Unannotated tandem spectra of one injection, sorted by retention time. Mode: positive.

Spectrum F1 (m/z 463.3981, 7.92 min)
dominant, over 50%: 81.0676, 89.0607, 133.0898, 225.2539, 239.1522, 285.0135, 311.2971, 404.0975, 405.3051, 441.2894. major, 15 to 50%: 103.0353, 117.0921, 135.1135, 191.1434, 283.1673, 311.2311, 329.1747, 363.1846, 418.3203, 430.0867, 440.7819, 459.0709.

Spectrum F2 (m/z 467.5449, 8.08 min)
dominant, over 50%: 467.5399. minor, 4 to 15%: 133.1034, 148.1227, 194.9415, 201.0352, 242.2442, 245.2299, 446.2563, 450.3294. trace, up to 4%: 89.0593, 133.0839, 199.1475, 287.1770, 312.9976, 341.2870, 384.0506, 419.3648, 423.3328, 423.3593.

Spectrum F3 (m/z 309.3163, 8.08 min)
dominant, over 50%: 81.0726, 95.0866, 98.9839, 100.0751, 221.2265, 293.2479. major, 15 to 50%: 109.1014, 268.3063, 270.2819, 307.1405.

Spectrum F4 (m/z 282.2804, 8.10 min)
dominant, over 50%: 282.2807. minor, 4 to 15%: 82.0758, 85.1025, 95.0861, 123.1178, 126.1261, 152.0608, 153.1572, 161.0963, 187.8740, 189.8849, 221.1332, 221.2715, 240.2680, 242.2781.

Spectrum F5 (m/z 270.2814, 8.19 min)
dominant, over 50%: 270.2805. trace, up to 4%: 83.0865, 84.0815, 97.1015, 99.0999, 111.1152, 153.1644, 204.0538, 222.8891, 252.2576.

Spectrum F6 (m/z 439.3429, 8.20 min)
dominant, over 50%: 439.3399. minor, 4 to 15%: 98.9842. trace, up to 4%: 87.0416, 117.0919, 135.1180, 137.0974, 139.1491, 145.1050, 176.1315, 177.1647, 199.1131, 218.9427, 282.8181, 297.2007, 333.7528, 390.9791, 404.0008, 417.7146, 437.3319.

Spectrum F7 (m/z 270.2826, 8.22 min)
dominant, over 50%: 270.2812. minor, 4 to 15%: 75.0357, 113.0980, 228.2350, 230.1449.

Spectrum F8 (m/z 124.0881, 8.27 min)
dominant, over 50%: 124.0865. minor, 4 to 15%: 83.0619.

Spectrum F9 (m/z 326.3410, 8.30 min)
dominant, over 50%: 326.3444. major, 15 to 50%: 165.1644, 177.1148, 282.2805, 324.3212. minor, 4 to 15%: 135.0810, 174.9937, 187.2203, 285.9527, 286.3212.

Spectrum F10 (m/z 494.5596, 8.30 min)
dominant, over 50%: 81.0322, 98.9841, 146.1084, 209.7670, 242.2870, 282.8281, 332.0845, 374.7368, 422.4462, 435.3588, 477.8255.

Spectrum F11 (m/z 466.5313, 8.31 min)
dominant, over 50%: 466.5370. trace, up to 4%: 89.0582, 98.9837, 147.8755, 154.9990, 169.1057, 194.9747, 209.0117, 210.0067, 227.1974, 230.2212, 244.2561, 270.2787, 283.0604, 315.8378, 344.0390, 355.3285, 439.2646, 447.4028, 450.4522.

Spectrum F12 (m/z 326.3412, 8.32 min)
dominant, over 50%: 326.3441. major, 15 to 50%: 186.2230, 324.3274. minor, 4 to 15%: 101.0938, 137.1001, 168.1761, 254.0305, 269.1179, 283.8913, 286.3237, 306.3116, 310.3065.

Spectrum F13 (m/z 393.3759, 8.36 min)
dominant, over 50%: 149.0234. major, 15 to 50%: 109.0998, 167.0355. minor, 4 to 15%: 111.0848, 113.1313, 150.0248, 151.0270, 168.0367, 251.0377, 268.2700, 273.2578, 281.1548, 285.8747, 315.3052, 391.1912, 391.2891. trace, up to 4%: 177.1133.

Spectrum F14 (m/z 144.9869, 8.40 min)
dominant, over 50%: 121.9666. major, 15 to 50%: 131.9609.

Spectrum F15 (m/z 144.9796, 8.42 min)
dominant, over 50%: 121.9671. major, 15 to 50%: 131.9604, 144.9804. minor, 4 to 15%: 117.9795. trace, up to 4%: 123.9579.

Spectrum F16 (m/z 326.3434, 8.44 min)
dominant, over 50%: 326.3446. minor, 4 to 15%: 186.2205, 283.1710, 284.2869, 285.2890, 324.3279. trace, up to 4%: 98.1041, 127.0770, 188.8556, 207.2000, 218.8672, 230.8614, 243.8836, 282.2810, 283.3552, 284.8583, 311.1787.

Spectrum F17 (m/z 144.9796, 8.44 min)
dominant, over 50%: 121.9662, 131.9610. major, 15 to 50%: 144.9830. minor, 4 to 15%: 133.9609. trace, up to 4%: 80.9389.

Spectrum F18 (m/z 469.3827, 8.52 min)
dominant, over 50%: 466.5356, 469.3866. major, 15 to 50%: 467.3300, 467.5398. minor, 4 to 15%: 242.2830. trace, up to 4%: 83.0834, 134.0900, 162.9076, 172.1744, 229.2130, 231.1726, 270.3096, 284.8112, 403.2841, 409.1695, 415.9599, 429.2990, 451.3846, 454.2080, 464.7449, 465.8965, 467.2390.

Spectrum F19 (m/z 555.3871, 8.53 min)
dominant, over 50%: 555.3833. minor, 4 to 15%: 88.0498, 136.1199, 163.1491, 190.9005, 205.1039, 227.1355, 250.0267, 269.8589, 280.2647, 291.2270, 297.2781, 299.3067, 299.3395, 311.2989, 320.2802, 336.2514, 511.0238, 552.4329, 552.7595, 553.3608, 553.8424.

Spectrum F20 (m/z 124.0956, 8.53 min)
dominant, over 50%: 124.0881. major, 15 to 50%: 123.9659. minor, 4 to 15%: 123.0902. trace, up to 4%: 123.0696.

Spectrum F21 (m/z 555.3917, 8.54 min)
dominant, over 50%: 555.3871. minor, 4 to 15%: 84.0480, 87.0417, 93.0691, 97.0968, 108.0879, 118.0930, 189.1128, 191.8995, 221.1267, 227.2058, 260.1837, 262.1664, 266.9971, 280.2644, 296.2506, 297.2884, 372.1003, 386.1158, 526.4301, 553.2776, 553.3691.

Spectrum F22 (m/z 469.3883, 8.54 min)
dominant, over 50%: 466.5341. major, 15 to 50%: 467.5408, 469.3862. minor, 4 to 15%: 467.3368. trace, up to 4%: 121.0892, 137.0615, 152.1461, 174.0961, 190.9044, 201.1647, 227.1933, 242.2899, 298.0759, 361.1877, 373.1065, 451.4164, 462.6918, 466.3782, 466.4167, 467.2289, 467.2825, 467.8312.

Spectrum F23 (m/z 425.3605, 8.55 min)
dominant, over 50%: 425.3576. minor, 4 to 15%: 135.1166, 196.1259, 258.0795, 297.0666, 309.3213, 354.3333, 359.2153. trace, up to 4%: 175.1284, 178.0617, 178.0942, 283.1692.

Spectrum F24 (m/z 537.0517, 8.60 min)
dominant, over 50%: 282.2796. major, 15 to 50%: 117.0889, 175.1317, 186.1238, 283.2774, 299.3094. minor, 4 to 15%: 81.0220, 82.0328, 98.9830, 157.1053, 204.1531, 223.0597, 244.1681, 256.2692, 284.2938, 300.0514, 300.3123, 417.3695, 426.3568, 445.3115, 495.3978, 520.5970.

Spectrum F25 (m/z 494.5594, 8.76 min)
dominant, over 50%: 494.5652. minor, 4 to 15%: 98.9850. trace, up to 4%: 110.9842, 133.0911, 157.1195, 178.1151, 239.0719, 242.2819, 248.2398, 267.1758, 271.3161, 283.1794, 284.1858, 284.8108, 311.1663, 353.2134, 391.3140, 433.3710, 439.8398, 465.3765, 478.2139, 492.5507.

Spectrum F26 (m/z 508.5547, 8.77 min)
dominant, over 50%: 98.9830, 256.2614, 422.4291, 423.4326, 506.5318. major, 15 to 50%: 99.0835, 151.1498, 167.9197, 177.1109, 199.1364, 239.9831, 247.1512, 271.3134, 282.2804, 283.1814, 298.2971, 327.2240, 371.1715, 423.8357, 475.8198, 487.8280, 505.3084.

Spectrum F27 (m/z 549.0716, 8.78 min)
dominant, over 50%: 117.0911, 175.1333. major, 15 to 50%: 108.0865, 146.1104, 199.1692, 233.1776. minor, 4 to 15%: 135.1082, 145.1047, 148.0890, 204.1485, 213.1429, 267.1967, 280.6920, 290.2271, 508.5225, 545.2620, 545.3785, 546.3593, 546.4813, 546.5939, 547.4135, 547.5409.

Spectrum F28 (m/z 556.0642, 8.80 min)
dominant, over 50%: 117.0909, 186.1253, 553.4065. major, 15 to 50%: 81.0323, 175.1339, 215.1442, 233.1726, 234.1771, 553.3442, 554.4138. minor, 4 to 15%: 84.0438, 101.0908, 137.1130, 179.1299, 191.9093, 253.1912, 279.2331, 356.1901, 389.0175, 389.2529, 545.3536, 553.8640.

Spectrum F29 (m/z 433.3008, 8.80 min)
dominant, over 50%: 98.9848. minor, 4 to 15%: 116.9963, 164.9856, 179.0005, 194.9978, 267.1787, 433.3031. trace, up to 4%: 80.9713, 111.1174, 137.0326, 147.1153, 155.0203, 179.9644, 180.0068, 189.0931, 196.9751, 197.0153, 229.9986, 267.0861, 285.0827, 302.0981, 431.2772.

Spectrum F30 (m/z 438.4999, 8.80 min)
dominant, over 50%: 98.9850, 438.5020. minor, 4 to 15%: 116.9945, 214.2589, 436.4646. trace, up to 4%: 99.9909, 100.9893, 155.1094, 190.9030, 200.0010, 203.1271, 227.2002, 270.3131, 300.2305, 379.1336, 381.2217, 381.3281, 395.0431, 423.3323, 434.0972, 436.7380.

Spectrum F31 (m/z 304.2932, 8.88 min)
dominant, over 50%: 80.0499, 96.0588, 99.1139, 162.9072, 186.0689, 281.0596, 282.8374, 302.3070. major, 15 to 50%: 194.8689.

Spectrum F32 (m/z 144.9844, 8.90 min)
dominant, over 50%: 121.9667, 131.9619. major, 15 to 50%: 144.9833. minor, 4 to 15%: 123.9658. trace, up to 4%: 80.9393, 103.9413, 122.9665, 132.9711.

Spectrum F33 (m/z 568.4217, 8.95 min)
dominant, over 50%: 282.2788, 310.3118, 565.5684. major, 15 to 50%: 117.0915, 175.1329, 233.1749, 311.3133, 566.5726. minor, 4 to 15%: 84.0906, 100.0823, 108.0855, 174.8096, 177.1118, 252.2646, 267.2134, 281.3008, 283.2824, 299.3086, 309.3232, 312.3252, 327.3304, 419.3144.

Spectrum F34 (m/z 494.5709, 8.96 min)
dominant, over 50%: 494.5663. major, 15 to 50%: 98.9847. trace, up to 4%: 133.0858, 155.1290, 157.1065, 175.1440, 198.1142, 230.2313, 242.2900, 267.1763, 282.8066, 327.1970, 419.2873, 435.3701, 453.3388, 454.3311, 457.3510, 475.3931, 484.0056, 491.4711, 492.5504.

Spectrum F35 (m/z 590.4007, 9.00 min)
dominant, over 50%: 587.5529, 590.4041. major, 15 to 50%: 302.2132, 310.3117, 588.5428. minor, 4 to 15%: 93.0687, 117.0866, 137.1097, 157.1058, 190.9204, 214.1583, 227.2045, 291.2049, 309.3266, 310.2755, 348.2625, 513.4204, 538.8965, 561.3666, 573.3502, 587.0400, 587.3082.

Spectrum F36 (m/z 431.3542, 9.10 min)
dominant, over 50%: 98.9846, 431.3547. major, 15 to 50%: 167.0720, 429.2816. minor, 4 to 15%: 117.0699, 121.0984, 140.0792, 151.0733, 162.9056, 165.0551, 165.0955, 166.0957, 177.0838, 193.0917, 203.1078, 267.1729, 273.2598, 287.9514, 291.1863, 359.3029, 385.3311, 429.3718.

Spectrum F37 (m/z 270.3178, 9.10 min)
dominant, over 50%: 270.3155. minor, 4 to 15%: 93.0654, 250.2180.

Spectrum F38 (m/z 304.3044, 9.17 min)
dominant, over 50%: 75.0563, 80.0509, 149.0733, 189.0813.

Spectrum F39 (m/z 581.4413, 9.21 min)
dominant, over 50%: 581.4434. minor, 4 to 15%: 87.0429, 115.0717, 138.9978, 188.0279, 206.1385, 263.2373, 264.2557, 281.2475, 282.2776, 288.1828, 299.2594, 305.1694, 305.2131, 313.3307, 324.2935, 400.2726, 403.3205, 558.0272, 579.2422, 579.3467, 579.5498.

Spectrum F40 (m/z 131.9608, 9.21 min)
dominant, over 50%: 121.9652. major, 15 to 50%: 131.9645.

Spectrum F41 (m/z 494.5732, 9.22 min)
dominant, over 50%: 98.9847. major, 15 to 50%: 187.0411, 435.3528, 453.3346, 492.5547. minor, 4 to 15%: 87.0471, 100.0841, 119.0871, 158.9663, 177.1116, 185.1257, 267.1215, 268.3042, 271.3194, 377.8566, 435.2683, 447.2281, 454.3376, 457.3290, 489.5280, 491.3235, 492.5125.

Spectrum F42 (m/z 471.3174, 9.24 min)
dominant, over 50%: 468.5426. major, 15 to 50%: 149.1288, 185.1520, 242.2773, 266.1963, 329.1713, 353.1474, 455.2677, 469.2374, 469.4370, 469.5338. minor, 4 to 15%: 161.0978, 166.0863, 245.1433, 272.8294, 342.0983, 348.1517, 408.2296, 453.3111, 468.3473, 469.1829, 469.3338.

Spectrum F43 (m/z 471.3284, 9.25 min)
dominant, over 50%: 471.3313. major, 15 to 50%: 468.5385. minor, 4 to 15%: 132.1031, 174.0723, 199.1682, 205.1045, 215.2136, 300.7863, 330.3252, 330.9816, 393.3270, 466.1807, 468.3062, 468.4240, 468.4864, 468.9955, 469.3070, 469.3616, 469.4294. trace, up to 4%: 237.1892, 240.2699, 339.1504.

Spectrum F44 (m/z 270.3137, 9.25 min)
dominant, over 50%: 270.3176. minor, 4 to 15%: 85.1019, 115.1401, 190.9924, 227.1555.

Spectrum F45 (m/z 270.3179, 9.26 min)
dominant, over 50%: 270.3155. minor, 4 to 15%: 129.0924. trace, up to 4%: 85.0995, 200.1229, 217.1922, 222.0814, 226.1314, 268.2273.

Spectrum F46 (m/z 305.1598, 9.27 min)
dominant, over 50%: 80.0488. major, 15 to 50%: 243.0999, 268.1854, 303.1066, 303.1323, 303.2745.

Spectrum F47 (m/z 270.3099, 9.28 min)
dominant, over 50%: 77.0037, 85.1023, 123.1171, 181.1567.

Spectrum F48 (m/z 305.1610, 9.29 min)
dominant, over 50%: 304.3012. major, 15 to 50%: 305.1575, 305.3042. trace, up to 4%: 304.8610, 305.0988, 305.2421.

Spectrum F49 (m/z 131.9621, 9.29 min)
dominant, over 50%: 121.9663, 131.9619. major, 15 to 50%: 86.0965. minor, 4 to 15%: 103.9572. trace, up to 4%: 123.9622.

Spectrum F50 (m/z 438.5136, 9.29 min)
dominant, over 50%: 98.9844. minor, 4 to 15%: 116.9934. trace, up to 4%: 87.0435, 99.1177, 99.9902, 100.9901, 107.9651, 111.1135, 145.1006, 227.2094, 233.1747, 253.0805, 267.1745, 270.3185, 290.1679, 319.1952, 381.1709, 421.2175, 421.3506, 423.2584, 423.3232, 436.1986.

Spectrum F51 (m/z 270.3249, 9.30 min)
dominant, over 50%: 85.1037, 95.0877, 170.1128, 254.2413.

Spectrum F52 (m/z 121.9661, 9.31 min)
dominant, over 50%: 121.9671. minor, 4 to 15%: 118.9441.

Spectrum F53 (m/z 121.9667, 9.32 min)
dominant, over 50%: 121.9664. minor, 4 to 15%: 98.9498.

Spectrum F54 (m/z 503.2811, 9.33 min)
dominant, over 50%: 503.2823. major, 15 to 50%: 501.3713. minor, 4 to 15%: 119.0872, 168.0443, 179.0699, 231.1331, 240.2715, 275.1634, 344.2986, 395.2722, 399.2425, 457.2801, 457.3160, 458.2979, 500.5225, 501.3426. trace, up to 4%: 271.2391.

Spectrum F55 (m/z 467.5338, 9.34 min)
dominant, over 50%: 89.0600, 125.9299, 163.1459, 176.0836, 200.2160, 205.2106, 239.1450, 242.2961, 259.2354, 415.9007, 423.2697, 440.3549, 462.8544, 465.1837, 465.2199, 465.2606. major, 15 to 50%: 110.1030, 146.1052, 151.0164, 324.2966, 422.3568, 430.6624.

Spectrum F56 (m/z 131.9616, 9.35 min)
dominant, over 50%: 121.9658. major, 15 to 50%: 131.9626. minor, 4 to 15%: 86.0964.

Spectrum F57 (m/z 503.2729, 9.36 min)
dominant, over 50%: 240.0786, 501.3166. major, 15 to 50%: 170.0913, 190.9006, 211.1378, 233.1806, 298.1392, 337.2490, 344.7686, 352.3284, 389.1282, 399.2363, 430.2869, 454.7122, 456.0821, 457.2862, 459.3652.

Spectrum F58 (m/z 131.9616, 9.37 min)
dominant, over 50%: 121.9659. major, 15 to 50%: 86.0975, 131.9613.

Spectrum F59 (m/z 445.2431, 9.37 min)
dominant, over 50%: 443.3331, 445.2433. major, 15 to 50%: 443.2939. minor, 4 to 15%: 107.0855, 143.0528, 147.1097, 149.0219, 174.1042, 179.0616, 183.1181, 205.1048, 207.1746, 217.1620, 276.8779, 324.8102, 382.3824, 399.1523, 399.2410, 400.2416, 407.1264, 441.4533, 442.2269.

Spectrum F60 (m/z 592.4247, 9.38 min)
dominant, over 50%: 592.4235. major, 15 to 50%: 310.3115, 589.3665. minor, 4 to 15%: 101.0636, 122.1006, 175.1382, 204.1571, 233.1763, 244.1683, 258.9198, 264.2701, 268.2705, 286.9872, 327.3423, 341.1844, 344.2130, 356.0755, 369.2709, 407.2978, 544.8622, 549.2787, 590.3677.

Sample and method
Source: Homo sapiens
Acquired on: maXis impact HD
Extract: 90% ethanol-water
Material: stool (fecal swab)
Method: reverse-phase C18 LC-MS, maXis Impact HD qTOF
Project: American Gut Phase 1 - Metabolomics
Keywords: human, stool, fecal, metabolome
